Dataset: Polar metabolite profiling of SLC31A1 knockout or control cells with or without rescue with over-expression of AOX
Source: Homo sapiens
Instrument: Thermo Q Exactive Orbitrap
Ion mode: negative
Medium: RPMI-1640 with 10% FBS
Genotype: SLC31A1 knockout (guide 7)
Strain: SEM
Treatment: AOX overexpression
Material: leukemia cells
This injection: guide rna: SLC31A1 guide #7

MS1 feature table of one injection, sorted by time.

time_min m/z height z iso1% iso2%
8.06 404.043 7.5e4 - - -
8.06 118.051 1.3e6 - - -
8.06 336.058 1.3e6 - - -
8.06 348.057 3.5e5 - - -
8.06 305.016 2.8e5 - - -
8.06 283.264 2.6e5 - - -
8.06 375.999 2.5e5 - - -
8.06 371.047 2.4e5 - - -
8.06 216.993 2.4e5 - - -
8.06 330.047 2.2e5 - - -
8.06 469.030 2.1e5 - - -
8.06 393.069 1.8e5 - - -
8.06 361.058 1.5e5 - - -
8.06 331.029 1.4e5 - - -
8.08 306.986 1.5e6 - - -
8.08 257.982 8.1e5 - - -
8.08 362.041 7.6e5 - - -
8.08 345.028 5.0e5 1 28 -
8.08 288.041 4.6e5 - - -
8.08 316.037 1.6e5 - - -
8.09 391.033 1.4e6 1 13 3
8.09 365.054 1.2e6 1 20 -
8.09 140.983 7.1e5 - - -
8.09 317.033 6.9e5 - - -
8.09 353.054 4.1e5 - - -
8.09 83.014 3.7e5 - - -
8.09 86.001 3.5e5 - - -
8.09 72.993 3.1e5 - - -
8.09 285.026 2.5e5 1 9 -
8.09 351.094 2.3e5 - - -
8.09 379.070 2.3e5 - - -
8.09 403.062 2.3e5 - - -
8.09 351.075 2.3e5 - - -
8.09 302.052 2.2e5 - - -
8.09 202.973 2.0e5 - - -
8.09 379.033 1.9e5 - - -
8.09 247.995 1.7e5 - - -
8.09 299.022 1.6e5 - - -
8.09 344.031 1.5e5 - - -
8.09 319.031 1.3e5 - - -
8.09 353.089 1.2e5 - - -
8.09 304.039 1.1e5 - - -
8.09 286.057 1.0e5 - - -
8.11 323.043 5.6e5 - - -
8.11 112.988 5.4e5 - - -
8.11 172.025 3.9e5 - - -
8.11 292.068 3.0e5 - - -
8.11 323.080 2.6e5 - - -
8.11 124.988 2.4e5 - - -
8.11 292.087 1.8e5 - - -
8.11 228.000 1.8e5 - - -
8.11 381.032 1.2e5 - - -
8.13 100.040 6.1e5 - - -
8.13 145.002 3.6e5 - - -
8.13 148.994 3.6e5 - - -
8.13 363.094 2.5e5 - - -
8.13 390.049 2.3e5 - - -
8.13 229.036 1.9e5 - - -
8.13 409.044 1.7e5 - - -
8.13 374.082 1.7e5 - - -
8.13 322.084 1.5e5 - - -
8.13 477.069 1.4e5 - - -
8.13 365.074 1.4e5 - - -
8.13 378.999 1.3e5 - - -
8.13 347.063 1.2e5 - - -
8.13 394.068 1.2e5 - - -
8.13 435.059 1.2e5 - - -
8.13 378.050 1.1e5 - - -
8.13 316.067 1.1e5 - - -
8.13 301.038 1.0e5 - - -
8.13 465.070 9.8e4 - - -
8.15 358.040 2.1e5 1 14 -
8.16 88.988 4.5e5 - - -
8.16 320.063 4.3e5 - - -
8.16 351.038 4.0e5 - - -
8.16 133.014 3.5e5 - - -
8.16 362.054 3.2e5 - - -
8.16 179.020 2.5e5 - - -
8.16 664.120 2.4e5 1 35 -
8.16 322.048 2.3e5 - - -
8.16 343.052 2.2e5 - - -
8.16 321.083 2.1e5 - - -
8.16 111.020 1.5e5 - - -
8.16 117.008 1.5e5 - - -
8.16 407.063 1.4e5 - - -
8.16 96.009 1.1e5 - - -
8.16 324.047 1.1e5 - - -
8.16 428.096 9.6e4 - - -
8.16 251.041 9.1e4 - - -
8.16 374.013 8.7e4 - - -
8.18 263.089 2.0e5 - - -
8.18 381.049 2.0e5 - - -
8.18 506.981 1.6e5 1 14 -
8.18 380.066 1.3e5 - - -
8.18 291.052 1.2e5 - - -
8.18 305.052 9.9e5 - - -
8.18 235.046 7.4e5 - - -
8.18 334.059 6.5e5 - - -
8.18 114.020 3.2e5 - - -
8.18 192.040 3.0e5 - - -
